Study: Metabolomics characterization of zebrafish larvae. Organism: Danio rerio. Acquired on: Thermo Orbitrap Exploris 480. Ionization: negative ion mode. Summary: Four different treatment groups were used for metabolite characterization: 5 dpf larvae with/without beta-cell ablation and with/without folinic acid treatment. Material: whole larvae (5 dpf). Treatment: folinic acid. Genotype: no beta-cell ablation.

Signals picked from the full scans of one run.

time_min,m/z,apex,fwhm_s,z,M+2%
7.49,70.800,1.2e5,3,-,-
7.49,342.071,1.2e5,3,-,-
7.49,182.085,1.1e5,3,-,-
7.49,163.025,1.1e5,17,-,-
7.49,219.062,1.1e5,4,-,-
7.49,280.950,1.0e5,3,-,-
7.49,207.015,1.0e5,7,-,-
7.49,154.975,9.6e4,6,-,-
7.49,272.089,9.4e4,3,-,-
7.49,310.578,9.3e4,4,-,-
7.49,255.039,9.2e4,7,-,-
7.49,357.104,9.0e4,3,-,-
7.49,262.032,8.5e4,3,-,-
7.49,281.249,8.2e4,7,-,-
7.49,651.209,7.5e4,3,-,-
7.49,248.024,6.5e4,4,-,-
7.50,212.085,4.4e5,4,-,-
7.50,623.166,2.2e5,4,-,-
7.50,316.589,2.0e5,3,-,-
7.50,135.030,1.8e5,12,-,-
7.50,115.040,1.5e5,100,-,-
7.50,346.054,1.3e5,6,-,-
7.50,634.184,9.5e4,4,-,-
7.50,257.114,7.9e4,5,-,-
7.50,130.087,7.7e4,35,-,-
7.50,478.004,5.4e4,5,-,-
7.52,130.051,3.8e5,7,-,-
7.52,91.044,2.2e5,4,-,-
7.52,333.029,1.6e5,4,-,-
7.52,347.121,1.4e5,7,-,-
7.52,659.028,1.4e5,4,-,-
7.52,450.162,9.1e4,4,-,-
7.52,158.939,8.0e4,10,-,-
7.52,334.026,5.5e4,5,-,-
7.52,324.043,5.5e4,4,-,-
7.52,201.943,5.4e4,5,-,-
7.53,159.077,2.5e5,7,-,-
7.53,278.976,2.4e5,4,-,-
7.53,886.210,1.6e5,7,-,-
7.53,886.365,1.3e5,4,-,-
7.53,287.484,9.6e4,3,-,-
7.53,564.952,8.8e4,5,-,-
7.53,196.073,8.7e4,10,-,-
7.53,349.104,8.4e4,3,-,-
7.53,505.460,7.0e4,3,-,-
7.53,317.110,6.1e4,3,-,-
7.54,166.088,5.5e5,4,-,-
7.54,350.107,4.3e5,4,-,-
7.54,271.070,2.4e5,6,1,-
7.54,265.068,2.1e5,4,-,-
7.54,202.987,2.0e5,11,-,-
7.54,251.962,1.9e5,5,-,-
7.54,365.135,1.8e5,5,-,-
7.54,300.950,1.8e5,5,-,-
7.54,261.132,1.4e5,3,-,-
7.54,206.103,1.3e5,5,-,-
7.54,165.085,1.2e5,3,-,-
7.54,166.095,1.1e5,4,-,-
7.54,329.010,8.6e4,5,-,-
7.54,257.474,8.4e4,5,-,-
7.54,265.995,8.3e4,3,-,-
7.54,131.059,6.9e4,3,-,-
7.54,359.109,6.4e4,3,-,-
7.54,457.085,5.9e4,3,-,-
7.55,273.465,5.0e5,5,-,-
7.55,189.052,3.1e5,5,-,-
7.55,240.977,3.0e5,5,-,-
7.55,321.060,2.5e5,10,-,-
7.55,886.134,2.4e5,4,-,-
7.55,203.104,2.1e5,4,-,-
7.55,258.075,2.1e5,5,-,-
7.55,281.972,1.6e5,5,-,-
7.55,885.980,1.6e5,5,-,-
7.55,291.168,1.5e5,3,-,-
7.55,250.021,1.4e5,5,-,-
7.55,246.489,1.4e5,5,-,-
7.55,886.286,1.4e5,4,-,-
7.55,492.982,1.4e5,5,-,-
7.55,274.464,9.7e4,4,-,-
7.55,118.918,7.3e4,11,-,-
7.55,212.065,7.1e4,4,-,-
7.55,117.019,7.1e4,8,-,-
7.55,358.084,7.0e4,3,-,-
7.55,273.966,7.0e4,4,-,-
7.55,288.051,5.9e4,4,-,-
7.55,356.099,5.6e4,4,-,-
7.56,220.119,1.6e5,5,-,-
7.56,885.826,9.3e4,5,-,-
7.56,146.082,6.7e4,5,-,-
7.57,287.125,4.4e5,5,-,-
7.57,886.057,1.7e5,3,-,-
7.57,93.021,1.3e5,15,-,-
7.57,318.965,8.7e4,6,-,-
7.57,385.102,5.3e4,4,-,-
7.58,111.009,5.1e5,3,1,-
7.58,74.025,4.7e5,2,-,-
7.58,341.076,3.6e5,5,-,-
7.58,402.011,2.0e5,6,-,-
7.58,307.981,1.6e5,4,-,-
7.58,149.072,1.1e5,5,-,-
7.58,334.436,9.1e4,9,-,-
7.58,281.480,8.8e4,6,-,-
7.58,240.485,5.6e4,3,-,-
7.59,104.043,1.9e5,65,-,-
7.59,117.046,1.3e5,73,-,-
7.59,256.902,9.1e4,11,-,-
7.59,513.314,8.6e4,5,-,-
7.59,272.973,7.9e4,7,-,-
7.59,333.985,6.1e4,3,-,-
7.59,418.584,6.0e4,10,-,-
7.59,384.118,5.7e4,5,-,-
7.59,241.094,5.5e4,5,-,-
7.61,196.036,4.4e5,18,-,-
7.61,87.009,2.0e5,22,-,-
7.61,810.310,1.9e5,5,2,-
7.61,494.001,1.7e5,4,-,-
7.61,486.221,1.6e5,4,-,-
7.61,289.115,1.3e5,4,-,-
7.61,195.114,8.6e4,5,-,-
7.61,809.807,8.6e4,4,-,-
7.61,259.971,7.9e4,5,-,-
7.61,175.025,7.4e4,25,-,-
7.61,216.036,7.4e4,4,-,-
7.61,232.014,6.5e4,5,-,-
7.61,532.158,6.1e4,3,-,-
7.61,219.978,6.1e4,7,-,-
7.61,281.031,5.7e4,5,-,-
7.62,537.002,2.6e5,6,-,-
7.62,217.989,1.3e5,5,-,-
7.62,278.983,1.3e5,3,-,-
7.62,301.484,1.1e5,5,-,-
7.62,226.128,9.6e4,4,-,-
7.62,85.030,5.7e4,20,-,-
7.63,442.017,3.5e5,5,1,-
7.63,216.028,2.8e5,5,-,-
7.63,196.895,2.2e5,5,-,-
7.63,271.473,1.8e5,4,2,-
7.63,457.036,1.1e5,6,-,-
7.63,320.461,8.2e4,4,-,-
7.63,308.992,8.1e4,5,-,-
7.63,535.999,6.9e4,5,-,-
7.64,102.056,6.1e5,5,-,-
7.64,302.101,5.9e5,5,1,-
7.64,354.073,5.7e5,5,1,-
7.64,123.061,4.8e5,7,-,-
7.64,193.024,3.7e5,17,-,-
7.64,77.029,2.8e5,5,-,-
7.64,331.128,2.6e5,4,-,-
7.64,102.020,1.9e5,20,-,-
7.64,170.013,9.5e4,5,-,-
7.64,300.992,8.6e4,4,-,-
7.64,195.033,6.4e4,14,-,-
7.64,156.028,6.3e4,5,-,-
7.64,381.042,5.9e4,4,-,-
7.64,199.021,5.8e4,5,-,-
7.65,180.095,3.9e5,4,-,-
7.65,189.088,3.3e5,5,-,-
7.65,375.153,1.3e5,6,-,-
7.65,895.850,1.0e5,3,-,-
7.65,892.841,8.0e4,5,2,-
7.65,180.104,5.7e4,3,-,-
7.65,452.049,5.6e4,4,-,-
7.65,809.306,5.3e4,5,-,-
7.66,439.097,4.9e5,5,1,11
7.66,894.346,4.2e5,5,2,-
7.66,164.039,3.1e5,7,-,-
7.66,365.134,2.4e5,5,-,-
7.66,181.107,2.3e5,5,-,-
7.66,280.088,1.4e5,5,-,-
7.66,175.072,1.3e5,5,-,-
7.66,452.121,1.1e5,5,-,-
7.66,389.168,1.0e5,5,-,-
7.66,294.077,9.6e4,5,-,-
7.66,397.115,9.2e4,5,-,-
7.66,179.092,7.7e4,4,-,-
7.66,171.078,6.3e4,7,-,-
7.66,457.131,6.2e4,3,-,-
7.66,216.099,5.6e4,3,-,-
7.67,128.035,3.4e5,3,-,-
7.67,518.143,3.0e5,5,-,-
7.67,402.165,2.6e5,4,-,-
7.68,286.081,2.2e5,6,-,-
7.68,517.140,7.5e4,4,-,-
7.70,88.988,4.6e5,11,-,-
7.70,438.105,3.9e5,5,-,-
7.70,104.035,2.9e5,3,-,-
7.70,265.021,2.0e5,6,-,-
7.70,125.036,1.8e5,7,-,-
7.70,341.109,1.5e5,5,-,-
7.70,408.206,1.4e5,3,-,-
7.70,213.049,9.8e4,10,-,-
7.70,487.178,9.4e4,4,-,-
7.70,373.209,9.4e4,5,-,-
7.70,298.142,9.2e4,5,-,-
7.70,336.510,8.9e4,6,-,-
7.70,257.091,8.2e4,3,-,-
7.70,97.041,7.1e4,12,-,-
7.70,303.051,7.1e4,6,-,-
7.70,105.019,6.7e4,72,-,-
7.70,505.118,5.9e4,5,-,-
